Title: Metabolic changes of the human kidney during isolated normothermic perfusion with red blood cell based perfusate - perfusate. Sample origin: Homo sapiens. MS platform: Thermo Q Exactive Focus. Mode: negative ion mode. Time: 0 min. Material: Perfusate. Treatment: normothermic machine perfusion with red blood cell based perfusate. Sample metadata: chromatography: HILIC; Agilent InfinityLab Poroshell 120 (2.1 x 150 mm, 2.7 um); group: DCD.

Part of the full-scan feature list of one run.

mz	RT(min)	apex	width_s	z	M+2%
103.004	12.92	7.5e4	27	-	-
115.004	12.92	7.4e4	15	-	-
189.077	12.92	7.3e4	11	-	-
205.071	12.92	4.6e4	12	-	-
164.011	12.92	3.9e4	4	-	-
178.980	12.92	3.7e4	4	-	-
343.820	12.92	3.4e4	5	-	-
188.966	12.92	3.3e4	4	-	-
158.956	12.92	3.1e4	6	-	-
161.045	12.93	2.2e5	17	-	-
191.055	12.93	6.7e4	12	-	-
161.108	12.93	3.8e4	31	-	-
113.024	12.93	3.4e4	4	-	-
247.990	12.93	1.5e5	5	-	-
187.072	12.94	3.7e4	5	-	-
289.104	12.94	2.6e5	12	1	-
163.024	12.95	1.2e5	7	-	-
123.021	12.95	8.4e4	13	-	-
87.045	12.95	5.6e4	22	-	-
197.011	12.95	5.5e4	7	-	-
159.939	12.95	3.0e4	4	-	-
117.019	12.95	9.1e4	47	-	-
84.009	12.95	8.5e4	12	-	-
315.041	12.96	2.1e5	9	-	-
177.040	12.96	1.5e5	16	-	-
190.035	12.96	6.8e4	12	-	-
166.957	12.96	3.9e4	8	-	-
583.973	12.96	3.1e4	3	-	-
311.168	12.96	3.0e4	8	-	-
205.035	12.97	1.4e5	13	-	-
308.060	12.97	1.4e5	31	-	-
140.981	12.97	3.8e4	9	-	-
145.051	12.97	3.7e4	8	-	-
173.045	12.97	2.9e4	3	-	-
125.900	12.97	4.8e4	5	-	-
111.947	12.97	4.2e4	11	-	-
139.080	12.97	3.0e4	19	-	-
290.078	12.97	2.9e4	13	-	-
158.046	12.98	7.0e4	18	-	-
187.098	12.98	3.8e4	6	-	-
114.980	12.98	3.5e4	17	-	-
149.108	12.98	3.3e4	8	-	-
174.893	12.98	2.7e5	4	-	-
199.957	12.98	3.7e4	5	-	-
149.009	12.99	7.9e4	9	-	-
194.410	12.99	6.7e4	5	-	-
306.876	12.99	3.8e4	8	-	-
444.076	12.99	3.2e4	18	-	-
370.060	12.99	1.6e5	32	-	-
172.901	12.99	8.1e4	103	-	-
270.062	12.99	5.4e4	3	-	-
138.936	12.99	3.8e4	8	-	-
325.184	12.99	3.1e4	10	-	-
343.994	12.99	2.9e4	5	-	-
193.023	13.00	1.9e5	17	-	-
209.030	13.00	3.4e4	4	-	-
143.035	13.00	3.2e4	18	-	-
153.992	13.00	3.1e4	22	-	-
94.990	13.01	8.1e4	310	-	-
193.911	13.01	6.3e4	22	-	-
188.966	13.01	3.0e4	2	-	-
221.066	13.01	2.9e4	7	-	-
119.070	13.02	4.8e4	3	-	-
605.955	13.02	3.6e4	13	-	-
159.077	13.02	3.1e4	4	-	-
80.975	13.02	2.6e5	23	-	-
85.029	13.02	6.7e4	27	-	-
111.000	13.02	6.3e4	11	-	-
169.086	13.03	3.0e4	66	-	-
200.953	13.03	1.1e5	326	-	-
406.840	13.03	4.2e4	40	-	-
137.036	13.03	3.5e4	4	-	-
284.919	13.03	3.0e4	5	-	-
292.086	13.04	1.3e5	9	-	-
174.907	13.04	6.7e4	7	-	-
111.009	13.04	2.5e5	23	-	-
305.875	13.04	7.3e4	11	-	-
119.061	13.04	3.3e4	5	-	-
207.139	13.04	3.0e4	3	-	-
175.005	13.05	4.6e4	7	-	-
156.893	13.05	4.5e4	16	-	-
76.979	13.05	4.3e4	3	-	-
172.088	13.05	3.9e4	38	-	-
196.864	13.05	3.9e4	12	-	-
190.948	13.05	3.1e4	8	-	-
185.154	13.05	4.6e4	38	-	-
192.911	13.05	3.0e4	9	-	-
84.009	13.06	6.4e4	42	-	-
214.911	13.06	4.9e4	32	-	-
221.104	13.07	5.2e4	11	-	-
141.063	13.07	1.2e5	3	-	-
174.012	13.07	6.8e4	91	-	-
175.021	13.08	2.1e5	2	-	-
125.900	13.08	4.7e4	5	-	-
343.820	13.08	3.1e4	6	-	-
175.006	13.09	6.4e4	9	-	-
174.908	13.09	5.6e4	11	-	-
344.319	13.09	5.2e4	8	-	-
76.979	13.09	4.1e4	20	-	-
128.951	13.09	3.2e4	3	-	-
175.020	13.10	2.2e5	1	-	-
140.972	13.10	1.1e5	12	-	-
207.014	13.10	4.3e4	24	-	-
548.866	13.11	2.2e5	59	-	-
202.035	13.11	4.5e4	12	-	-
144.000	13.11	3.5e4	8	-	-
244.961	13.11	3.2e4	13	-	-
287.082	13.12	2.4e5	28	-	-
145.077	13.12	3.0e4	11	-	-
199.957	13.13	3.8e4	60	-	-
96.977	13.14	5.7e4	8	-	-
151.026	13.14	3.0e4	6	-	-
164.011	13.16	3.3e4	15	-	-
141.062	13.17	9.6e4	9	-	-
388.876	13.18	9.2e4	41	-	-
467.047	13.18	5.1e4	20	-	-
463.044	13.20	1.4e5	203	-	-
308.900	13.20	3.7e4	19	-	-
162.960	13.20	3.2e4	2	-	-
125.900	13.21	4.5e4	9	-	-
76.970	13.22	4.9e4	9	-	-
80.975	13.22	2.2e5	8	-	-
78.956	13.22	4.0e4	8	-	-
162.960	13.24	3.0e4	3	-	-
161.072	13.25	3.1e4	13	-	-
746.809	13.25	4.2e4	2	-	-
88.988	13.26	2.3e5	25	-	-
157.994	13.27	5.5e4	12	-	-
256.947	13.27	5.2e4	58	-	-
138.935	13.29	3.0e4	3	-	-
253.217	13.29	3.1e4	33	-	-
187.098	13.29	3.1e4	7	-	-
98.972	13.29	3.0e4	22	-	-
76.970	13.30	6.0e4	5	-	-
125.900	13.30	4.6e4	6	-	-
151.061	13.30	3.2e4	7	-	-
156.894	13.31	4.0e4	38	-	-
159.077	13.32	3.0e4	10	-	-
185.118	13.34	3.0e4	5	-	-
174.907	13.34	5.9e4	8	-	-
174.893	13.35	2.3e5	3	-	-
103.004	13.35	6.6e4	198	-	-
151.026	13.36	3.1e4	3	-	-
149.108	13.36	2.9e4	15	-	-
175.018	13.36	2.8e5	6	-	-
119.070	13.37	5.1e4	28	-	-
176.064	13.37	3.2e4	19	-	-
125.900	13.38	3.3e4	3	-	-
88.988	13.40	2.2e5	34	-	-
352.924	13.40	2.0e5	126	-	-
175.020	13.41	2.2e5	2	-	-
140.972	13.41	4.7e4	3	-	-
174.895	13.42	2.4e5	2	-	-
276.886	13.42	4.1e4	4	-	-
175.018	13.45	2.6e5	3	-	-
96.977	13.45	6.8e4	51	-	-
174.900	13.45	6.6e4	19	-	-
318.360	13.45	3.5e4	2	-	-
76.970	13.45	6.0e4	4	-	-
125.900	13.45	5.2e4	3	-	-
174.896	13.46	2.4e5	3	-	-
175.020	13.47	2.1e5	2	-	-
445.034	13.47	4.3e4	7	-	-
724.828	13.47	3.1e4	12	-	-
76.979	13.47	3.4e4	17	-	-
146.025	13.48	3.1e4	13	-	-
201.123	13.48	3.1e4	6	-	-
140.972	13.50	4.5e4	9	-	-
256.939	13.50	3.1e4	50	-	-
174.894	13.51	2.7e5	5	-	-
88.012	13.51	3.0e4	2	-	-
76.970	13.52	5.2e4	1	-	-
141.063	13.52	4.1e4	3	-	-
151.061	13.52	3.1e4	9	-	-
78.958	13.53	2.6e5	5	-	-
125.900	13.53	4.3e4	6	-	-
175.007	13.53	3.5e4	7	-	-
80.975	13.55	2.1e5	46	-	-
78.958	13.57	2.7e5	4	-	-
156.895	13.57	3.5e4	5	-	-
123.022	13.59	1.0e5	114	-	-
172.088	13.59	3.1e4	2	-	-
159.077	13.60	2.9e4	6	-	-
187.098	13.61	3.1e4	7	-	-
119.001	13.63	5.1e4	48	-	-
174.895	13.64	2.6e5	30	-	-
224.096	13.64	5.8e4	406	-	-
221.066	13.64	3.0e4	15	-	-
78.959	13.67	1.6e5	4	-	-
196.914	13.67	6.5e4	50	-	-
76.970	13.67	5.8e4	9	-	-
272.924	13.68	1.1e5	175	-	-
119.070	13.68	4.1e4	11	-	-
174.907	13.73	5.8e4	3	-	-
174.893	13.73	2.2e5	8	-	-
76.970	13.73	6.4e4	8	-	-
125.900	13.73	4.9e4	11	-	-
175.007	13.74	5.0e4	7	-	-
141.063	13.74	3.2e4	8	-	-
172.088	13.74	3.1e4	12	-	-
